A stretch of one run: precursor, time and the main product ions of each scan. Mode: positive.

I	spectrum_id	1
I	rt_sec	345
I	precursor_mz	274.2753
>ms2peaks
[88.0767, 0.038]
[102.0945, 0.033]
[230.2524, 0.049]
[256.2657, 0.127]
[257.2679, 0.035]
[274.2759, 1.000]

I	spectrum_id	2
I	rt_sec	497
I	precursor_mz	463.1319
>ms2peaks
[207.0314, 0.109]
[223.0647, 0.554]
[224.0643, 0.157]
[225.0445, 0.632]
[226.0444, 0.192]
[281.0526, 0.236]
[285.0121, 0.099]
[299.0637, 1.000]
[300.0625, 0.234]
[301.0615, 0.139]

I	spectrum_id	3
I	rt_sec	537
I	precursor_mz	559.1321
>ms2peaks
[223.0644, 0.131]
[225.0597, 0.108]
[227.0415, 0.070]
[287.0088, 0.076]
[299.0630, 0.082]
[301.0602, 0.096]
[356.0714, 0.092]
[357.0672, 0.167]
[358.0687, 0.067]
[559.1329, 1.000]

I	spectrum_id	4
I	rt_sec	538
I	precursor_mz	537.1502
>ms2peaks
[223.0649, 0.562]
[225.0449, 0.368]
[266.9998, 0.208]
[285.0103, 0.515]
[299.0625, 0.464]
[300.0619, 0.226]
[355.0709, 1.000]
[356.0745, 0.304]
[357.0667, 0.149]
[371.1034, 0.164]

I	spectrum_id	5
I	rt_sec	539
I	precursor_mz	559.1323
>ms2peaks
[223.0656, 0.104]
[225.0610, 0.107]
[285.0064, 0.072]
[287.0113, 0.095]
[299.0620, 0.091]
[300.0667, 0.078]
[301.0605, 0.145]
[356.0693, 0.081]
[357.0674, 0.207]
[559.1324, 1.000]

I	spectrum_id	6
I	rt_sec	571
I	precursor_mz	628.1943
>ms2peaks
[223.0642, 0.489]
[225.0432, 0.156]
[285.0115, 0.278]
[299.0613, 0.394]
[300.0605, 0.135]
[355.0701, 1.000]
[356.0725, 0.318]
[357.0699, 0.190]
[359.0278, 0.224]
[371.1026, 0.245]

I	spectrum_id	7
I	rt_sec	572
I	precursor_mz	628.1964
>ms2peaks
[223.0640, 0.586]
[225.0462, 0.253]
[285.0109, 0.449]
[299.0621, 0.612]
[300.0639, 0.154]
[355.0706, 1.000]
[356.0727, 0.361]
[357.0707, 0.182]
[359.0302, 0.239]
[371.1040, 0.185]

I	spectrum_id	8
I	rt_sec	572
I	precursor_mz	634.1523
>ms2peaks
[223.0638, 0.085]
[224.0663, 0.050]
[225.0631, 0.087]
[301.0602, 0.081]
[356.0719, 0.065]
[357.0679, 0.153]
[358.0699, 0.101]
[372.1009, 0.051]
[374.1022, 0.057]
[634.1512, 1.000]

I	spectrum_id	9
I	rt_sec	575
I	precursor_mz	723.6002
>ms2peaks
[120.9690, 0.059]
[149.0008, 0.049]
[332.8328, 0.057]
[577.5248, 0.041]
[603.5339, 0.047]
[605.5450, 0.071]
[625.5109, 0.041]
[721.4861, 0.039]
[723.6035, 1.000]

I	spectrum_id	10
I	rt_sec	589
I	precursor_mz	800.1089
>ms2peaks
[146.9839, 0.181]
[184.0742, 1.000]
[185.0781, 0.058]
[195.0035, 0.218]
[196.0758, 0.247]
[605.5533, 0.067]
[627.5338, 0.102]
[751.5233, 0.134]
[788.6074, 0.106]
[789.6315, 0.060]

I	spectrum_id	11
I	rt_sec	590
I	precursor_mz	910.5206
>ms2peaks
[286.9914, 0.061]
[303.9847, 0.073]
[305.9812, 1.000]
[306.9829, 0.227]
[908.5140, 0.120]
[910.5240, 0.460]

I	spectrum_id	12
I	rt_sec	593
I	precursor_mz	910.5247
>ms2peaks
[286.9904, 0.077]
[305.9821, 1.000]
[306.9814, 0.172]
[307.9830, 0.055]
[908.5083, 0.111]
[910.5262, 0.420]

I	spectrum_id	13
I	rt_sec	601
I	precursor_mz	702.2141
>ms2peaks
[223.0645, 0.373]
[225.0439, 0.179]
[285.0104, 0.354]
[299.0628, 0.522]
[355.0704, 1.000]
[356.0713, 0.346]
[357.0691, 0.183]
[359.0289, 0.436]
[371.1022, 0.231]
[429.0899, 0.229]

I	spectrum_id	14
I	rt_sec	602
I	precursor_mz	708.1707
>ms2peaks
[223.0644, 0.051]
[224.0675, 0.052]
[225.0613, 0.044]
[299.0647, 0.062]
[355.0710, 0.082]
[356.0711, 0.075]
[357.0689, 0.153]
[358.0678, 0.095]
[361.0233, 0.047]
[708.1697, 1.000]

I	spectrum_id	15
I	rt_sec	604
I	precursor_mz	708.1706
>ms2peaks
[223.0637, 0.129]
[283.0525, 0.064]
[285.0087, 0.085]
[299.0633, 0.067]
[356.0744, 0.113]
[357.0682, 0.174]
[358.0665, 0.081]
[361.0297, 0.081]
[362.0285, 0.057]
[708.1694, 1.000]

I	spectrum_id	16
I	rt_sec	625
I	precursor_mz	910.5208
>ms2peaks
[286.9887, 0.040]
[303.9869, 0.059]
[305.9804, 1.000]
[306.9809, 0.192]
[307.9839, 0.048]
[908.5099, 0.129]
[910.5231, 0.424]

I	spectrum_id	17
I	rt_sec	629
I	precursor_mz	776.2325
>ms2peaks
[184.0743, 0.744]
[223.0639, 0.340]
[285.0096, 0.292]
[299.0626, 0.537]
[355.0710, 1.000]
[356.0705, 0.349]
[359.0308, 0.462]
[371.1026, 0.377]
[429.0895, 0.247]
[633.5834, 0.366]

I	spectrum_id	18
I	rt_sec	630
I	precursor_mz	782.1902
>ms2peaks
[184.0742, 1.000]
[782.1892, 0.178]

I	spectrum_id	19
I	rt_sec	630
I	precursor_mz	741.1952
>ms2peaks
[149.0448, 0.317]
[167.0556, 0.299]
[225.0434, 0.261]
[239.0960, 0.280]
[281.0504, 0.225]
[299.0620, 1.000]
[300.0638, 0.277]
[355.0737, 0.208]
[359.0292, 0.522]
[415.0375, 0.273]

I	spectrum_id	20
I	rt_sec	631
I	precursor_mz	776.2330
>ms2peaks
[184.0739, 0.709]
[223.0643, 0.319]
[285.0100, 0.287]
[299.0625, 0.527]
[355.0694, 1.000]
[356.0713, 0.290]
[357.0692, 0.197]
[359.0295, 0.398]
[371.1016, 0.301]
[633.5809, 0.323]

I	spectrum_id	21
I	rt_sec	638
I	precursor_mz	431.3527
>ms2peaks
[137.0596, 0.230]
[151.0747, 0.447]
[165.0551, 0.259]
[165.0920, 0.221]
[167.0713, 1.000]
[189.0917, 0.150]
[193.0860, 0.242]
[207.1014, 0.214]
[221.1179, 0.134]
[431.3561, 0.149]

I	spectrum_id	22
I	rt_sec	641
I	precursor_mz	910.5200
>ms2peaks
[305.9809, 1.000]
[306.9804, 0.138]
[307.9861, 0.048]
[908.5112, 0.101]
[910.5214, 0.313]

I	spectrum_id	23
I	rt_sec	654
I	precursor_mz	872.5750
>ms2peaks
[146.9816, 0.068]
[533.3302, 0.046]
[577.5218, 0.094]
[615.5045, 0.073]
[751.5230, 0.046]
[810.5952, 0.070]
[811.5923, 0.064]
[869.7227, 0.208]
[870.7257, 0.195]
[872.5786, 1.000]

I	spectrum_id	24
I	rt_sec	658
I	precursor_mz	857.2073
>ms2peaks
[299.0663, 0.045]
[355.0715, 0.101]
[356.0732, 0.080]
[357.0707, 0.147]
[358.0681, 0.073]
[371.1006, 0.041]
[373.1006, 0.048]
[431.0777, 0.045]
[855.2083, 1.000]
[857.2061, 0.640]

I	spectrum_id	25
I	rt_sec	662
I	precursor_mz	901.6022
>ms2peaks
[475.2932, 0.035]
[615.4863, 0.062]
[617.5128, 0.039]
[707.4668, 0.039]
[897.7437, 0.161]
[898.7502, 0.139]
[899.1315, 0.036]
[899.6207, 0.055]
[899.7676, 0.364]
[901.5968, 1.000]

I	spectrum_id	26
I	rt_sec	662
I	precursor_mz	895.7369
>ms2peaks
[319.2260, 0.039]
[573.4925, 0.038]
[603.5374, 0.033]
[604.5380, 0.035]
[605.5474, 0.044]
[613.4808, 0.063]
[614.4917, 0.034]
[615.5023, 0.033]
[893.7197, 0.236]
[895.7354, 1.000]

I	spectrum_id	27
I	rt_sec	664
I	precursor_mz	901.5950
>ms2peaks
[475.2966, 0.050]
[533.3389, 0.041]
[601.5192, 0.051]
[603.5322, 0.039]
[615.4894, 0.056]
[618.5206, 0.045]
[897.7479, 0.236]
[898.7528, 0.136]
[899.7675, 0.343]
[901.5969, 1.000]

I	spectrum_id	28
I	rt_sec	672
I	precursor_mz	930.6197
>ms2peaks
[359.2051, 0.025]
[591.3688, 0.049]
[707.4609, 0.037]
[765.4908, 0.029]
[823.5345, 0.029]
[908.1113, 0.027]
[927.7939, 0.028]
[928.1320, 0.021]
[928.6635, 0.032]
[930.6170, 1.000]

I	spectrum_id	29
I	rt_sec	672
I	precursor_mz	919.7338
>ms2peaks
[319.2226, 0.056]
[599.5024, 0.028]
[603.5298, 0.041]
[637.4722, 0.045]
[638.4810, 0.033]
[639.4910, 0.067]
[640.4945, 0.039]
[915.7579, 0.041]
[916.7766, 0.036]
[919.7357, 1.000]

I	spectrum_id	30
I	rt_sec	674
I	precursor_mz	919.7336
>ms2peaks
[319.2276, 0.158]
[320.2297, 0.028]
[603.5336, 0.038]
[637.4866, 0.044]
[638.4887, 0.025]
[639.5006, 0.083]
[640.5018, 0.033]
[915.7689, 0.028]
[916.7747, 0.031]
[919.7360, 1.000]

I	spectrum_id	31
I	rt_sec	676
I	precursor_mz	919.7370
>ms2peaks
[319.2244, 0.103]
[320.2303, 0.023]
[603.5386, 0.034]
[637.4768, 0.044]
[638.4961, 0.017]
[639.4991, 0.056]
[640.4990, 0.019]
[916.7657, 0.038]
[917.7297, 0.028]
[919.7340, 1.000]

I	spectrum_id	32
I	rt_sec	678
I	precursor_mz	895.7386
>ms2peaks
[319.2296, 0.031]
[601.5264, 0.056]
[603.5328, 0.053]
[604.5306, 0.031]
[613.4822, 0.123]
[615.4936, 0.054]
[617.5135, 0.027]
[625.5126, 0.030]
[893.7202, 0.323]
[895.7350, 1.000]

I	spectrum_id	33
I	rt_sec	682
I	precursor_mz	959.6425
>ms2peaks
[184.0745, 0.081]
[649.4180, 0.028]
[707.4515, 0.041]
[708.4540, 0.027]
[731.6111, 0.028]
[765.4912, 0.034]
[895.7305, 0.047]
[899.7601, 0.027]
[957.6655, 0.051]
[959.6378, 1.000]

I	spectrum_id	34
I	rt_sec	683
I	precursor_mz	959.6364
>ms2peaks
[184.0739, 0.061]
[417.2451, 0.029]
[649.4098, 0.037]
[707.4545, 0.028]
[765.5031, 0.038]
[823.5397, 0.029]
[896.7419, 0.031]
[957.1514, 0.034]
[957.6947, 0.030]
[959.6399, 1.000]

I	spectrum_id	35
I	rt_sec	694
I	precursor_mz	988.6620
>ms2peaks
[200.1219, 0.035]
[229.1449, 0.026]
[475.2863, 0.026]
[824.5345, 0.025]
[919.7352, 0.099]
[920.7568, 0.038]
[986.1597, 0.031]
[988.6594, 1.000]

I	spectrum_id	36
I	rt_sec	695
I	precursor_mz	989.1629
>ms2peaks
[591.3714, 0.036]
[707.4586, 0.051]
[765.5027, 0.048]
[766.5018, 0.026]
[823.5304, 0.029]
[919.7345, 0.067]
[920.7441, 0.044]
[986.1912, 0.029]
[986.6791, 0.045]
[989.1650, 1.000]

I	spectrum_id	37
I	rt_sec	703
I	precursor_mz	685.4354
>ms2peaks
[671.1157, 0.028]
[685.4350, 1.000]

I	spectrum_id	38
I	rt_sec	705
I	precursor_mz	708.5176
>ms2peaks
[439.2085, 0.074]
[495.2663, 0.566]
[496.2664, 0.206]
[551.3297, 0.867]
[552.3322, 0.256]
[607.3917, 1.000]
[608.3966, 0.514]
[609.3974, 0.081]
[663.4550, 0.766]
[664.4568, 0.408]

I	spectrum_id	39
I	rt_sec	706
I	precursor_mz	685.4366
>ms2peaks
[685.3123, 0.010]
[685.4360, 1.000]

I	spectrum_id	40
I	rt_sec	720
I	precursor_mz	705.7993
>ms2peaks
[495.2668, 0.049]
[551.3289, 0.059]
[607.3810, 0.066]
[690.4535, 0.069]
[690.8028, 0.073]
[705.7988, 1.000]

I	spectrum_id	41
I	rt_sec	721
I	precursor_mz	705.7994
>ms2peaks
[423.2583, 0.040]
[551.3292, 0.049]
[607.3879, 0.038]
[690.1299, 0.061]
[690.4703, 0.058]
[691.1504, 0.042]
[705.7991, 1.000]

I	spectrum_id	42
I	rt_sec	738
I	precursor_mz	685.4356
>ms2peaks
[682.5654, 0.054]
[683.4363, 0.056]
[683.6216, 0.066]
[685.4349, 1.000]

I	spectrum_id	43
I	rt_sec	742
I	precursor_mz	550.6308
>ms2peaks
[549.3594, 0.070]
[550.6278, 1.000]

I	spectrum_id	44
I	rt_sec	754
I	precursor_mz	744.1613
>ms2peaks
[423.2686, 0.076]
[452.7843, 0.082]
[463.2206, 0.126]
[481.3036, 0.103]
[728.8102, 0.060]
[729.1513, 0.063]
[741.4436, 0.064]
[741.4860, 0.101]
[744.1571, 1.000]

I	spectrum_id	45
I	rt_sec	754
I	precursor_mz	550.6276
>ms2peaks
[298.3492, 0.058]
[550.6279, 1.000]

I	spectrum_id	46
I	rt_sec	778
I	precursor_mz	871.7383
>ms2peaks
[321.2440, 0.088]
[322.2423, 0.023]
[551.5082, 0.021]
[615.4951, 0.052]
[800.6852, 0.065]
[801.6833, 0.038]
[868.7376, 0.018]
[869.6470, 0.021]
[869.7246, 0.165]
[871.7356, 1.000]

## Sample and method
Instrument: maXis
Run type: blank
Method: C18 RP-UHPLC, positive mode, maXis Impact
Data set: GFOP - Food - Plate23 candy complex
